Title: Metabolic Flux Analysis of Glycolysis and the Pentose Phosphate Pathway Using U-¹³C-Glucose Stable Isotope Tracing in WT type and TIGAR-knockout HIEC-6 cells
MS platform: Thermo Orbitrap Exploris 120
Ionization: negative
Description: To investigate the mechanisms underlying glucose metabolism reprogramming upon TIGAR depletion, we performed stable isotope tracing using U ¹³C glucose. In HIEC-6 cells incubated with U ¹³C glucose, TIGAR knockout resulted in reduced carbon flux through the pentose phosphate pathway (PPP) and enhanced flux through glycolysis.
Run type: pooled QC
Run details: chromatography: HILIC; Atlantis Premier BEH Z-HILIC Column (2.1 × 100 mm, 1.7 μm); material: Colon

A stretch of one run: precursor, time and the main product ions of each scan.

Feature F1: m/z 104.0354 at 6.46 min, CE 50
61.3211(796) | 63.4795(858) | 67.3611(836) | 86.4879(890) | 101.2772(893) | 101.7730(999)

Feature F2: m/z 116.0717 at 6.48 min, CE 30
99.9258(999) | 116.0718(376)

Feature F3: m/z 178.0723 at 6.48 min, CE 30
59.0141(999) | 63.4259(654) | 87.4394(652) | 111.6824(682) | 125.9571(708) | 147.4201(692)

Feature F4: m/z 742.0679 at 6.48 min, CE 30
78.9594(55) | 158.9262(53) | 201.0710(476) | 202.0788(999) | 203.0870(949) | 292.1841(50)
620.0214(176) | 723.5631(42)

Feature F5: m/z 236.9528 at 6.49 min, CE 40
59.0139(539) | 60.0173(36) | 116.9287(999) | 133.9682(32) | 162.9168(40) | 177.9030(33)
201.0714(76) | 202.0788(134) | 203.0872(109)

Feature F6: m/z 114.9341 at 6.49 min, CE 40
71.0141(15) | 84.9388(10) | 97.9314(212) | 99.9260(13) | 114.9342(999)

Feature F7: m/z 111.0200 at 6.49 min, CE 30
68.0256(165) | 111.0205(999)

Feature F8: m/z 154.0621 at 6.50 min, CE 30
75.6853(625) | 111.1264(677) | 137.0372(585) | 154.0634(999)

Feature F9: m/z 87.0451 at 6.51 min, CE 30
50.4012(332) | 52.9423(392) | 73.6911(390) | 87.0453(999)

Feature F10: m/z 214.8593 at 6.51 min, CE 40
78.9590(170) | 114.9342(393) | 116.9288(392) | 165.1336(36) | 170.9165(60) | 197.8568(999)
201.0714(542) | 202.0788(971) | 203.0870(957) | 214.8596(754)

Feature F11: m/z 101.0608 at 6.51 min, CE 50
94.9203(61) | 101.0607(999)

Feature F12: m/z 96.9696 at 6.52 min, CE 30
78.9591(999) | 96.9696(730)

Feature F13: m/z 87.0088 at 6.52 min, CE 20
64.8710(556) | 87.0088(999)

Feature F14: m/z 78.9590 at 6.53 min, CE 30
55.9613(11) | 78.9591(999)

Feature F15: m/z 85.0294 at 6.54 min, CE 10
57.9933(308) | 85.0296(999)

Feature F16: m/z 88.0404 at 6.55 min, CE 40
58.3157(77) | 64.0177(74) | 65.0934(85) | 65.6995(76) | 88.0404(999)

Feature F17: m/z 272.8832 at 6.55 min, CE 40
116.9286(999) | 201.0716(49) | 202.0788(97) | 203.0870(97) | 236.8625(31) | 254.8725(43)
272.8836(250)

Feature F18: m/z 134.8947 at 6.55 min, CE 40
66.0097(23) | 93.0205(11) | 99.9258(42) | 108.0316(11) | 134.8947(999)

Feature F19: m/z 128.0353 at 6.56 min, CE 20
99.9941(51) | 128.0355(999)

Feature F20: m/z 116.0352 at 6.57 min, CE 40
99.9259(999)

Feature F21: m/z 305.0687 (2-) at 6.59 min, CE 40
74.0248(321) | 99.0564(268) | 128.0354(835) | 143.0463(999) | 179.0460(221) | 202.0788(420)
203.0868(360) | 210.0882(194) | 254.0786(193) | 272.0891(502)

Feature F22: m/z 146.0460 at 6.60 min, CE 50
66.0099(999) | 92.0131(89) | 93.0201(59) | 102.0567(84) | 118.0164(253) | 119.0242(140)

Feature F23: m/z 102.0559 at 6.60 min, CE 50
51.4624(803) | 73.0810(773) | 88.2719(999) | 93.2038(856)

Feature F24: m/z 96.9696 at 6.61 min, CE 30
78.9591(999) | 96.9699(607)

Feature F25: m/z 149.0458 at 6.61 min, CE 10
148.9648(587) | 149.0097(656) | 149.0223(341) | 149.0345(999) | 149.0476(584)

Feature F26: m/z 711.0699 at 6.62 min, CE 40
125.9115(87) | 181.9384(75) | 201.0715(178) | 202.0788(335) | 203.0870(276) | 209.9325(215)
211.9476(72) | 226.9587(237) | 307.9801(167) | 309.9962(999)

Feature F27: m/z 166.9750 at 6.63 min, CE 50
68.9959(257) | 78.9591(999) | 120.9419(141) | 138.9528(296) | 148.9729(611) | 153.8426(97)

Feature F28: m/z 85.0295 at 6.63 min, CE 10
57.9934(344) | 85.0296(999)

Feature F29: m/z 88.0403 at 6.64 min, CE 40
74.9497(69) | 75.1022(70) | 76.5736(71) | 88.0404(999)

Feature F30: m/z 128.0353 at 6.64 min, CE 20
128.0354(999)

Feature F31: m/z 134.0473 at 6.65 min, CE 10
66.0097(58) | 107.0236(77) | 116.0067(26) | 134.0470(999)

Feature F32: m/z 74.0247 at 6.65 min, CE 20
74.0248(999)

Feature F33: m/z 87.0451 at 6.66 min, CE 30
51.8753(224) | 87.0453(999)

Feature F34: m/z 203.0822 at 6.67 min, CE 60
59.0139(999) | 66.8857(76) | 201.0710(847)

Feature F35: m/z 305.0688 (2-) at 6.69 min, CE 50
51.5716(38) | 128.0356(109) | 143.0465(104) | 163.9169(46) | 201.0716(329) | 202.0788(999)
202.1031(47) | 203.0872(861) | 254.0795(55) | 362.9413(36)

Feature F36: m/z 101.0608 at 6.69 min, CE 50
99.9261(69) | 99.9623(48) | 100.9263(257) | 100.9462(999) | 101.0610(919)

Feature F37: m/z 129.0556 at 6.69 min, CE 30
82.9622(760) | 85.0300(999) | 129.0558(922)

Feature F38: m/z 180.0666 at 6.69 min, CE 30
73.8637(496) | 78.9592(999) | 86.9760(565) | 100.5607(513)

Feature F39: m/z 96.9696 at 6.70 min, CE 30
78.9591(999) | 96.9696(679)

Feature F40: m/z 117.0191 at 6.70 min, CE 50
99.9258(999) | 117.0204(48)

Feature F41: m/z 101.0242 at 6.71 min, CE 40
73.0300(926) | 101.0252(999)

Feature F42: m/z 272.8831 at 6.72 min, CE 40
116.9289(999) | 201.0720(37) | 202.0788(82) | 203.0872(77) | 254.8735(35) | 272.8840(245)

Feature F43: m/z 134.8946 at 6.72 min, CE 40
66.0098(22) | 93.0209(12) | 99.9259(44) | 108.0317(13) | 134.8949(999)

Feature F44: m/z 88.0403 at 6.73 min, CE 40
55.3282(73) | 62.4541(65) | 79.1919(65) | 86.2317(67) | 88.0403(999)

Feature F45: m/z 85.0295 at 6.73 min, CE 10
84.9514(149) | 84.9908(999) | 85.0044(802) | 85.0295(103)

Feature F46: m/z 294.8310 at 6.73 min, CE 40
116.9287(350) | 176.8955(151) | 194.9061(140) | 201.0718(135) | 202.0788(294) | 203.0871(276)
259.8180(284) | 276.8207(999) | 294.8314(241)

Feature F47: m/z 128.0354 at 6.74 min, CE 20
99.9942(43) | 128.0355(999)

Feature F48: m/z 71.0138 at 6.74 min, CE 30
53.3897(364) | 71.0139(999)

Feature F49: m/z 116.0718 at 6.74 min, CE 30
99.9258(999) | 116.0718(390)

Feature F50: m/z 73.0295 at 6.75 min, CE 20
54.2816(846) | 55.2069(913) | 66.4117(999)

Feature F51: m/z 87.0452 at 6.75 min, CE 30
87.0452(999)

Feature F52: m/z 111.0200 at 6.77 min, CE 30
86.0499(103) | 111.0200(999)

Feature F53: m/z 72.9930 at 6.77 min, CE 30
72.9932(41) | 73.0296(999)

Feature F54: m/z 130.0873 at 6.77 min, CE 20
74.1509(16) | 117.1788(20) | 130.0874(999)

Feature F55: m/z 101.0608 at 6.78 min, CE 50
64.6035(67) | 101.0609(999)

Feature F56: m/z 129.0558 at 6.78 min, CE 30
64.7170(696) | 112.2084(688) | 129.0562(999)

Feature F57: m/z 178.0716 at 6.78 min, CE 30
50.9818(862) | 56.0510(999) | 83.1092(935) | 109.8604(961) | 173.8696(849)

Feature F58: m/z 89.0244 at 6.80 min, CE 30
54.6269(30) | 58.5004(36) | 59.0138(32) | 62.7403(27) | 68.9767(25) | 89.0244(999)

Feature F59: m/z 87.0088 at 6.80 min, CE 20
87.0092(270) | 87.0453(999)

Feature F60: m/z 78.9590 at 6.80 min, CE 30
62.6730(15) | 76.7820(14) | 78.9591(999)

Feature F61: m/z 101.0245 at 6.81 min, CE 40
73.0293(735) | 101.0248(999)

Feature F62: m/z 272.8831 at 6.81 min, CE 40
116.9286(999) | 201.0715(46) | 202.0788(103) | 203.0865(98) | 236.8622(34) | 254.8730(34)
272.8833(248)

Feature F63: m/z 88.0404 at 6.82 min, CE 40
52.1967(83) | 62.3231(70) | 63.3022(64) | 72.7030(78) | 88.0404(999)

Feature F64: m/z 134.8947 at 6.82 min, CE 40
66.0098(33) | 93.0206(14) | 99.9258(41) | 108.0318(18) | 134.8948(999)

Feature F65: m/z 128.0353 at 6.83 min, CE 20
113.0655(26) | 128.0354(999)

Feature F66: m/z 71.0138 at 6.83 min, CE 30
59.9157(244) | 71.0140(999)

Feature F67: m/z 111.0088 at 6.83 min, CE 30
68.0256(820) | 111.0102(999)

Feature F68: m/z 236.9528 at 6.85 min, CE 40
59.0139(512) | 60.0173(42) | 116.9286(999) | 162.9160(43) | 201.0710(55) | 202.0788(128)
203.0869(123)

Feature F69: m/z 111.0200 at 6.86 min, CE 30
95.8904(136) | 111.0204(999)

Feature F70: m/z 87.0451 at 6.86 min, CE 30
54.3362(374) | 61.2029(300) | 65.7021(400) | 72.5723(290) | 75.6401(325) | 87.0454(999)

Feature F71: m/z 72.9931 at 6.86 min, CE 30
72.9931(43) | 73.0296(999)

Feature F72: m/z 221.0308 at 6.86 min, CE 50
59.0139(35) | 178.9835(68) | 201.0715(460) | 202.0788(999) | 202.9780(38) | 203.0870(845)

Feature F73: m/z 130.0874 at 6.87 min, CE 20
55.1848(17) | 59.1047(15) | 67.0808(17) | 130.0874(999)

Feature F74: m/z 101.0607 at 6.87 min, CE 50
59.0141(71) | 101.0609(999)

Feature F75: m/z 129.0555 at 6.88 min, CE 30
62.0490(591) | 85.0297(776) | 129.0560(999)

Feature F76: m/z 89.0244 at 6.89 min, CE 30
50.3848(29) | 53.8438(38) | 59.0137(32) | 60.7918(32) | 61.7824(33) | 68.5670(34)
89.0244(999)

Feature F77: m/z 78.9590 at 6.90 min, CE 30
68.2256(15) | 78.9591(999)

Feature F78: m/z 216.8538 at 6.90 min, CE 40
59.0139(468) | 96.9694(32) | 99.9259(43) | 116.9286(731) | 174.9927(157) | 199.8512(999)
201.0714(265) | 202.0788(551) | 203.0871(580) | 216.8538(642)

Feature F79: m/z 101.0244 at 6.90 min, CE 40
89.8770(999)

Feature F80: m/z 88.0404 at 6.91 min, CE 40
53.4814(76) | 59.7560(73) | 88.0405(999)

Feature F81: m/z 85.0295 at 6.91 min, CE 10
57.9934(274) | 85.0297(999)

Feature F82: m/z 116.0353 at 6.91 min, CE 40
99.9258(999)

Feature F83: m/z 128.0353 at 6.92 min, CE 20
99.9943(47) | 128.0353(999)

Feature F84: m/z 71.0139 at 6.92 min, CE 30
71.0140(999)

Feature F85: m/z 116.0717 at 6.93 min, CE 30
99.9258(999) | 116.0718(363)

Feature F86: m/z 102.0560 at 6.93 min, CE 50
50.7458(808) | 52.1796(885) | 57.9937(999) | 58.7654(806) | 61.0716(718) | 62.5396(674)
74.5131(691) | 86.4525(769) | 87.3410(763) | 102.0572(863)

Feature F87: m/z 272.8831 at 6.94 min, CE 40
116.9287(999) | 201.0713(55) | 202.0788(99) | 203.0869(91) | 236.8625(31) | 254.8721(35)
272.8836(249)

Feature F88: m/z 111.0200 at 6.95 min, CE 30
111.0004(151) | 111.0104(213) | 111.0204(999) | 111.0296(156)

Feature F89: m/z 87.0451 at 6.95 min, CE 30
51.2890(598) | 59.3671(510) | 87.0453(999)

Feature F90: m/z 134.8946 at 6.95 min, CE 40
66.0098(26) | 93.0210(11) | 99.9258(43) | 108.0316(14) | 134.8947(999)

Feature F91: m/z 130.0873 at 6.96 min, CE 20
127.1844(18) | 130.0876(999)

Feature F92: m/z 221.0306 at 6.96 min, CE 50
58.9132(33) | 59.0140(63) | 78.9595(65) | 116.9162(31) | 156.9211(59) | 201.0715(398)
202.0788(999) | 203.0869(838)

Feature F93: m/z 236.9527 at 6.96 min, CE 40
59.0139(520) | 60.0172(46) | 116.9287(999) | 162.9161(44) | 201.0714(56) | 202.0788(127)
203.0872(115)

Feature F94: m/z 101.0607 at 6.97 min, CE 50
100.9265(281) | 100.9336(118) | 100.9462(933) | 101.0609(999)

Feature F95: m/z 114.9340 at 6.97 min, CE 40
71.0139(8) | 97.9313(230) | 99.9257(11) | 114.9341(999)

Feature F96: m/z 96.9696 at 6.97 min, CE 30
78.9591(999) | 96.9696(615)

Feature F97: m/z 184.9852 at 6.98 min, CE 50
52.9164(514) | 59.4505(425) | 118.9931(827) | 184.9859(999)

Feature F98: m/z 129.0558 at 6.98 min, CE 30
95.6091(493) | 112.4515(453) | 119.5224(437) | 129.0562(999)

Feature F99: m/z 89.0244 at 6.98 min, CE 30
72.5149(26) | 76.1688(27) | 89.0244(999)

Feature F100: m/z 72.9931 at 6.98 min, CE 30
57.2527(471) | 72.9931(999)

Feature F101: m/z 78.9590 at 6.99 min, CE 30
58.6306(17) | 63.6290(16) | 64.7646(18) | 77.0877(21) | 78.9591(999)

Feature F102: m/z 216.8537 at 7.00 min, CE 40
59.0139(323) | 99.9262(32) | 116.9287(763) | 174.9927(88) | 199.8512(999) | 201.0718(147)
202.0788(276) | 203.0870(286) | 216.8539(743)

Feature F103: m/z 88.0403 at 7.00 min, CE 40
51.0147(84) | 70.9557(82) | 82.2422(78) | 88.0405(999)

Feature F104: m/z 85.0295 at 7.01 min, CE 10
84.9512(146) | 84.9907(999) | 85.0044(688) | 85.0294(97)

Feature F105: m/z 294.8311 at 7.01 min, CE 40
116.9284(297) | 176.8959(136) | 194.9064(134) | 201.0716(410) | 202.0788(999) | 203.0869(865)
244.8311(55) | 259.8185(246) | 276.8207(799) | 294.8309(217)

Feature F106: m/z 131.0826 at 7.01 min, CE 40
74.0702(36) | 131.0823(999)

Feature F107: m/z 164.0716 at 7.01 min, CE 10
107.9111(215) | 147.0451(272) | 164.0718(999)

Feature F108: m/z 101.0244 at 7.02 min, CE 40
75.4699(999)

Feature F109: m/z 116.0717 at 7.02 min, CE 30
99.9258(999) | 116.0718(287)

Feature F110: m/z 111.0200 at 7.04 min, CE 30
68.0256(291) | 111.0204(999)

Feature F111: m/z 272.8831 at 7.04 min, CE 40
116.9285(999) | 201.0714(47) | 202.0788(91) | 203.0869(91) | 254.8724(32) | 272.8832(234)

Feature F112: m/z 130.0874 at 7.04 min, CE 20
58.9822(18) | 60.2206(16) | 130.0875(999)

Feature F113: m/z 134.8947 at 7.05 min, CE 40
66.0098(25) | 93.0207(13) | 99.9258(47) | 108.0317(14) | 134.8948(999)

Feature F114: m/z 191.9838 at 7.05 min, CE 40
56.0164(49) | 59.0139(999) | 74.0006(47) | 91.0849(52) | 132.9706(106) | 174.8999(90)
176.9603(79)

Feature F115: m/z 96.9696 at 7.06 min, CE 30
78.9592(999) | 96.9697(682)

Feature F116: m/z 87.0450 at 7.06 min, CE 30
55.8725(405) | 63.8778(266) | 87.0453(999)

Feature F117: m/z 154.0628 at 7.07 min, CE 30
54.8300(471) | 57.1332(361) | 60.6741(349) | 62.5759(430) | 64.8549(493) | 139.0401(529)
154.0621(999)

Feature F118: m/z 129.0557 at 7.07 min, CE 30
58.9622(477) | 85.0298(999) | 129.0563(879)
